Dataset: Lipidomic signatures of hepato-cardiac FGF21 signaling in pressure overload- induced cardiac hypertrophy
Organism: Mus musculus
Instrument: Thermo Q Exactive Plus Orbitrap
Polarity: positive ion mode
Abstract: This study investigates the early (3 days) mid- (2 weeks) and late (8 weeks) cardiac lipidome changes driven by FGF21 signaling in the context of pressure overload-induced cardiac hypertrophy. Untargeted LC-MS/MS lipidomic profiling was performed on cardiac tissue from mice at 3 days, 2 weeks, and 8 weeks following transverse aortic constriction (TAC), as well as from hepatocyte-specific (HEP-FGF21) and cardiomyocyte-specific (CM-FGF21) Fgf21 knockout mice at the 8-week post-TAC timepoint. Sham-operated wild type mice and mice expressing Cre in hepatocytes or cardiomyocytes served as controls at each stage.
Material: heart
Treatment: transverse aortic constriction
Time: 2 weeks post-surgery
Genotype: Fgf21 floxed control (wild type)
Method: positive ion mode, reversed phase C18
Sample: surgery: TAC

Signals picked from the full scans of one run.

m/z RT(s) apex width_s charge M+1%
608.3917 107 4.9e5 7 1 26
627.4695 107 4.5e5 5 - -
543.3433 107 3.3e5 5 2 79
184.0731 107 3.0e5 5 - -
506.3600 107 2.7e5 5 1 43
552.8291 107 2.5e5 5 2 60
657.4802 107 2.4e5 4 - -
568.4078 107 2.0e5 5 - -
814.5110 107 1.9e5 3 2 87
805.0256 107 1.9e5 4 2 75
552.3298 107 1.8e5 6 - -
626.2950 107 1.7e5 7 - -
614.3401 107 1.4e5 8 1 41
570.4000 107 1.2e5 6 - -
1140.6278 107 1.1e5 3 - -
637.3393 107 9.1e4 5 - -
623.2867 107 8.2e4 6 - -
554.3327 107 7.7e4 3 - -
387.3096 107 7.6e4 4 - -
524.7648 107 7.0e4 4 - -
388.3929 108 1.0e6 6 1 26
608.3226 108 3.7e5 8 1 26
627.2928 108 3.0e5 7 1 24
592.3446 108 2.5e5 7 1 35
535.3539 108 2.1e5 5 2 51
649.2748 108 1.2e5 8 - -
617.2643 108 1.2e5 8 1 32
584.4715 108 1.1e5 6 - -
1198.5874 108 9.0e4 6 1 47
326.3046 109 3.1e5 5 1 21
622.4073 109 1.2e5 7 - -
355.2883 109 1.2e5 92 - -
614.3272 109 7.1e4 8 - -
369.3833 110 2.6e5 6 1 23
354.3359 110 1.7e5 6 - -
287.2364 110 1.6e5 10 1 26
540.4458 110 1.6e5 6 1 28
362.2682 110 1.1e5 8 - -
399.3940 110 1.1e5 6 - -
686.5409 110 9.2e4 4 - -
631.3298 110 8.7e4 10 - -
550.3859 111 8.0e5 6 1 32
767.5567 111 2.7e5 5 - -
384.2814 111 1.6e5 4 - -
723.5301 111 1.1e5 4 1 39
336.3253 111 8.5e4 6 - -
648.4229 111 7.3e4 5 - -
430.3886 112 7.9e5 5 1 28
554.1755 112 3.5e5 4 1 36
582.2068 112 2.5e5 4 1 45
371.1007 112 2.0e5 4 - -
566.3452 112 1.1e5 13 - -
256.2631 112 9.5e4 20 - -
454.3889 113 1.2e6 6 1 29
261.2282 113 2.5e5 22 - -
642.5154 113 1.1e5 4 - -
464.3135 113 7.9e4 5 - -
504.3063 114 5.0e5 5 1 28
440.4098 114 4.7e5 4 1 30
400.3784 114 2.3e5 4 1 26
526.2870 114 1.5e5 5 - -
496.4208 114 1.5e5 5 - -
386.1648 114 9.6e4 4 - -
585.2710 115 8.0e4 4 - -
396.3836 115 1.4e5 9 - -
370.3678 116 6.7e5 5 1 25
225.2089 116 1.6e5 10 - -
211.1934 116 1.3e5 10 - -
598.4893 116 1.2e5 4 - -
239.2246 116 7.1e4 10 - -
438.3942 116 7.0e4 4 - -
452.3946 117 1.5e5 7 - -
298.3465 118 1.2e5 6 - -
282.2789 119 5.3e5 6 1 20
767.5574 119 3.6e5 4 1 48
460.2690 119 1.7e5 236 - -
364.2325 119 1.5e5 207 - -
352.2327 119 1.4e5 204 - -
674.4395 119 1.3e5 6 1 37
554.4631 119 1.0e5 5 - -
350.2171 119 7.2e4 203 - -
691.5299 120 7.3e5 4 1 35
415.2368 120 7.0e5 5 1 21
727.6009 120 5.0e5 5 1 42
353.2662 120 4.8e5 5 1 22
399.2590 120 4.6e5 5 1 23
713.5853 120 3.8e5 4 1 37
745.5143 120 3.4e5 4 1 37
331.2843 120 2.8e5 5 - -
313.2735 120 2.6e5 6 1 21
483.2244 120 1.4e5 5 - -
425.2222 120 1.3e5 5 - -
714.4734 120 1.2e5 4 - -
726.6044 120 1.2e5 4 - -
714.6056 120 1.1e5 4 - -
437.1935 120 9.2e4 5 - -
348.3108 120 6.9e4 4 - -
416.2490 120 6.7e4 146 - -
195.1228 122 1.8e5 6 - -
306.1908 122 1.0e5 203 - -
